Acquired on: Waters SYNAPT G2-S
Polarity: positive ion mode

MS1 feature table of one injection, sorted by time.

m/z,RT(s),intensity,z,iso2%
232.909,108,1.7e2,-,-
250.895,108,1.4e2,-,-
182.903,108,1.4e2,-,-
217.117,108,1.1e2,-,-
186.899,108,1.1e2,-,-
266.132,109,1.7e2,-,-
355.067,109,1.4e2,-,-
220.872,109,1.4e2,-,-
179.916,109,1.4e2,-,-
170.936,109,1.2e2,-,-
238.894,109,1.2e2,-,-
164.945,109,1.0e2,-,-
126.986,110,1.6e2,-,-
118.966,110,1.5e2,-,-
201.923,110,1.4e2,-,-
262.890,110,1.1e2,-,-
303.079,110,1.1e2,-,-
273.878,110,1.0e2,-,-
314.851,110,9.9e1,-,-
248.878,110,9.2e1,-,-
264.910,111,1.7e2,-,-
208.912,111,1.4e2,-,-
186.890,111,1.3e2,-,-
290.890,111,1.1e2,-,-
297.836,111,7.4e1,-,-
285.279,112,1.5e2,-,-
256.894,112,1.4e2,-,-
224.925,112,1.4e2,-,-
171.098,112,1.4e2,-,-
220.930,112,1.1e2,-,-
234.866,112,9.0e1,-,-
313.845,113,1.7e2,-,-
220.933,113,1.6e2,-,-
178.999,113,1.5e2,-,-
237.907,113,1.3e2,-,-
252.908,113,1.3e2,-,-
258.149,113,1.2e2,-,-
260.878,113,1.2e2,-,-
163.977,113,8.9e1,-,-
232.887,114,1.6e2,-,-
